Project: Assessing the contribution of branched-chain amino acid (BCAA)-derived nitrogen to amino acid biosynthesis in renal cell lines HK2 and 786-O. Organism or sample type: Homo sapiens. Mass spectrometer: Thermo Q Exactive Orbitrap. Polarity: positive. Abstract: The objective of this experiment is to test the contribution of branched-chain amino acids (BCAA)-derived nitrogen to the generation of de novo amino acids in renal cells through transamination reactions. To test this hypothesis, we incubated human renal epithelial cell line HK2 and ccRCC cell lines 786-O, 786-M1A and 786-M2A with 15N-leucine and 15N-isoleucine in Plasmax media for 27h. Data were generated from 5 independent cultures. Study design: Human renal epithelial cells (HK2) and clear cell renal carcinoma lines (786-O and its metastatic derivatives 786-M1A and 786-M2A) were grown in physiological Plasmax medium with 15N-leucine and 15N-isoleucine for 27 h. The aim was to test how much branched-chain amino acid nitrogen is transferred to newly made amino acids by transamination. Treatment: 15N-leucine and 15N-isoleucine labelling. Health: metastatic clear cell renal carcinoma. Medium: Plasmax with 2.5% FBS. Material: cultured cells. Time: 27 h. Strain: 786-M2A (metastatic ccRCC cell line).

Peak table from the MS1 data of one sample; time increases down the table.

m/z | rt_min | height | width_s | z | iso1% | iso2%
250.042 | 3.67 | 3.3e5 | 16 | - | - | -
167.083 | 3.67 | 2.7e5 | 9 | - | - | -
196.080 | 3.67 | 2.1e5 | 23 | - | - | -
195.048 | 3.67 | 2.0e5 | 10 | - | - | -
494.082 | 3.67 | 1.7e5 | 9 | - | - | -
173.066 | 3.67 | 1.6e5 | 10 | - | - | -
76.039 | 3.67 | 1.5e5 | 16 | - | - | -
397.109 | 3.67 | 1.4e5 | 10 | - | - | -
215.093 | 3.67 | 1.2e5 | 9 | - | - | -
121.077 | 3.67 | 1.2e5 | 10 | - | - | -
253.263 | 3.67 | 1.2e5 | 30 | - | - | -
237.195 | 3.67 | 1.1e5 | 22 | - | - | -
91.054 | 3.67 | 1.0e5 | 9 | - | - | -
216.066 | 3.69 | 5.6e5 | 25 | - | - | -
236.072 | 3.69 | 2.2e5 | 18 | - | - | -
137.081 | 3.69 | 2.0e5 | 8 | - | - | -
275.103 | 3.69 | 1.9e5 | 17 | - | - | -
142.086 | 3.69 | 1.7e5 | 37 | - | - | -
315.157 | 3.69 | 1.7e5 | 18 | - | - | -
228.268 | 3.69 | 1.1e5 | 43 | - | - | -
253.128 | 3.69 | 1.1e5 | 19 | - | - | -
383.216 | 3.69 | 1.0e5 | 21 | - | - | -
254.993 | 3.71 | 1.0e5 | 37 | - | - | -
212.064 | 3.71 | 8.7e4 | 25 | - | - | -
109.064 | 3.71 | 8.7e4 | 68 | - | - | -
133.098 | 3.74 | 6.8e5 | 9 | - | - | -
215.077 | 3.74 | 1.0e5 | 12 | - | - | -
213.093 | 3.74 | 1.0e5 | 28 | - | - | -
159.062 | 3.76 | 3.6e5 | 16 | - | - | -
166.065 | 3.76 | 1.3e5 | 12 | - | - | -
188.127 | 3.76 | 8.7e4 | 25 | - | - | -
112.112 | 3.78 | 6.2e5 | 13 | - | - | -
139.097 | 3.78 | 4.9e5 | 14 | - | - | -
227.138 | 3.78 | 3.9e5 | 32 | - | - | -
212.105 | 3.78 | 1.4e5 | 26 | - | - | -
139.050 | 3.78 | 1.2e5 | 6 | - | - | -
88.050 | 3.78 | 9.0e4 | 23 | - | - | -
179.127 | 3.78 | 8.9e4 | 32 | - | - | -
146.081 | 3.80 | 1.2e5 | 22 | - | - | -
212.086 | 3.82 | 1.1e5 | 26 | - | - | -
195.087 | 3.84 | 4.2e5 | 23 | - | - | -
219.097 | 3.84 | 2.1e5 | 18 | - | - | -
131.046 | 3.84 | 1.4e5 | 17 | - | - | -
342.201 | 3.84 | 9.9e4 | 27 | - | - | -
205.119 | 3.84 | 9.0e4 | 18 | - | - | -
171.076 | 3.86 | 3.0e5 | 16 | - | - | -
198.087 | 3.86 | 2.4e5 | 21 | - | - | -
187.107 | 3.86 | 2.3e5 | 32 | - | - | -
137.045 | 3.86 | 1.9e5 | 13 | - | - | -
159.027 | 3.86 | 1.6e5 | 15 | - | - | -
164.091 | 3.86 | 9.4e4 | 20 | - | - | -
195.995 | 3.86 | 9.2e4 | 17 | - | - | -
98.984 | 3.89 | 5.6e5 | 19 | - | - | -
201.123 | 3.89 | 1.5e5 | 34 | - | - | -
235.168 | 3.91 | 8.7e4 | 51 | - | - | -
112.050 | 3.93 | 8.1e5 | 6 | - | - | -
217.117 | 3.93 | 1.7e5 | 31 | - | - | -
148.096 | 3.93 | 1.5e5 | 23 | - | - | -
262.164 | 3.95 | 1.0e6 | 23 | 1 | 14 | -
430.070 | 3.95 | 8.3e4 | 22 | - | - | -
84.044 | 4.01 | 1.1e6 | 8 | - | - | -
87.093 | 4.01 | 1.1e6 | 6 | - | - | -
350.986 | 4.01 | 1.4e5 | 12 | - | - | -
316.187 | 4.01 | 1.1e5 | 29 | - | - | -
102.066 | 4.04 | 3.4e5 | 12 | - | - | -
348.988 | 4.04 | 1.5e5 | 13 | - | - | -
117.102 | 4.04 | 1.0e5 | 15 | - | - | -
162.075 | 4.06 | 1.1e6 | 6 | - | - | -
250.079 | 4.06 | 3.8e5 | 15 | 1 | 12 | -
310.234 | 4.06 | 3.5e5 | 133 | - | - | -
121.072 | 4.06 | 2.4e5 | 10 | - | - | -
113.047 | 4.06 | 9.9e4 | 14 | - | - | -
405.198 | 4.08 | 2.7e5 | 44 | 1 | 31 | -
254.172 | 4.08 | 1.1e5 | 23 | - | - | -
387.039 | 4.08 | 9.3e4 | 6 | - | - | -
88.075 | 4.10 | 6.8e5 | 39 | - | - | -
204.155 | 4.10 | 2.4e5 | 9 | - | - | -
85.047 | 4.10 | 8.3e4 | 10 | - | - | -
98.984 | 4.12 | 5.3e5 | 9 | - | - | -
106.086 | 4.12 | 1.8e5 | 57 | - | - | -
133.081 | 4.12 | 1.0e5 | 6 | - | - | -
95.024 | 4.12 | 8.8e4 | 8 | - | - | -
133.140 | 4.12 | 8.5e4 | 13 | - | - | -
217.068 | 4.14 | 8.8e4 | 43 | - | - | -
217.055 | 4.16 | 2.4e5 | 42 | - | - | -
445.163 | 4.16 | 2.3e5 | 12 | - | - | -
141.090 | 4.16 | 1.1e5 | 36 | - | - | -
172.169 | 4.16 | 9.3e4 | 30 | - | - | -
129.102 | 4.18 | 5.2e5 | 10 | - | - | -
173.128 | 4.18 | 4.8e5 | 13 | - | - | -
371.229 | 4.18 | 4.1e5 | 13 | 1 | 26 | -
370.232 | 4.18 | 3.0e5 | 14 | - | - | -
461.095 | 4.18 | 2.8e5 | 20 | 1 | 31 | -
189.086 | 4.18 | 2.7e5 | 14 | - | - | -
459.098 | 4.18 | 2.6e5 | 17 | - | - | -
177.062 | 4.18 | 2.6e5 | 14 | - | - | -
85.027 | 4.18 | 2.6e5 | 10 | - | - | -
204.105 | 4.18 | 2.5e5 | 17 | - | - | -
460.098 | 4.18 | 2.2e5 | 9 | - | - | -
204.101 | 4.18 | 1.9e5 | 7 | - | - | -
